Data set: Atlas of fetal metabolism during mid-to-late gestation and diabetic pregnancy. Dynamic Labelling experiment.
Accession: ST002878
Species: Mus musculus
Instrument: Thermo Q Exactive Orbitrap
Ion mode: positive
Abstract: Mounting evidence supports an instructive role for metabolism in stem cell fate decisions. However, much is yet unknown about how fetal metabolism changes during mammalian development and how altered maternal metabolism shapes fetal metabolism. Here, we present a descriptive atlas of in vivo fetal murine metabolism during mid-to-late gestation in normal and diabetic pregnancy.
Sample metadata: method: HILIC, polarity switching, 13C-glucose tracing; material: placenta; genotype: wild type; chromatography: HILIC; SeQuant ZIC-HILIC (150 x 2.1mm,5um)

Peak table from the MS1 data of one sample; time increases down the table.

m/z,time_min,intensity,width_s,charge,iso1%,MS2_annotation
79.0217,0.29,1.3e5,23,-,-,
95.0858,0.29,8.7e4,23,-,-,C7H11+
95.0858,0.62,8.6e4,27,-,-,C7H11+
118.0863,1.07,1.3e5,23,-,-,
114.0913,1.12,1.5e5,17,-,-,
504.3224,1.56,1.9e6,13,1,32,
487.2959,1.56,5.5e5,13,-,-,
385.2726,1.56,8.7e4,13,-,-,
234.0765,1.61,6.4e5,16,1,7,
654.3300,1.66,1.5e6,12,-,-,
338.3407,1.72,8.0e5,15,-,-,
83.0843,1.72,3.5e5,15,-,-,
485.2884,1.72,3.5e5,9,-,-,
282.3265,1.72,3.1e5,15,-,-,
100.0753,1.72,1.9e5,12,-,-,
282.2783,1.77,7.4e8,15,1,20,
563.5495,1.77,1.3e8,12,1,41,
280.2631,1.77,1.3e8,15,1,20,
561.5340,1.77,3.0e7,12,1,40,
284.2938,1.77,2.8e7,15,1,19,
265.2521,1.77,2.0e7,15,1,19,C18H33O+
263.2364,1.77,1.9e7,15,1,19,C18H31O+
247.2415,1.77,7.1e6,12,1,20,C18H31+
245.2259,1.77,4.7e6,12,1,21,
304.2601,1.77,4.5e6,15,1,17,
310.3094,1.77,3.7e6,12,1,24,
302.2443,1.77,2.7e6,15,1,20,
782.5671,1.77,2.7e6,15,1,54,
198.1849,1.77,2.6e6,12,1,10,
559.5185,1.77,2.2e6,12,1,32,
212.2004,1.77,2.1e6,12,1,8,
758.5672,1.77,2.1e6,15,1,47,PC 34:2; C42H80NO8P [M+H]+
184.1692,1.77,1.9e6,15,1,10,
170.1535,1.77,1.7e6,12,-,-,
226.2161,1.77,1.7e6,12,-,-,
70.5689,1.77,1.5e6,15,-,-,
156.1380,1.77,1.4e6,12,-,-,
591.5808,1.77,1.2e6,12,1,53,
806.5665,1.77,1.1e6,15,1,49,
312.3246,1.77,1.1e6,12,1,14,
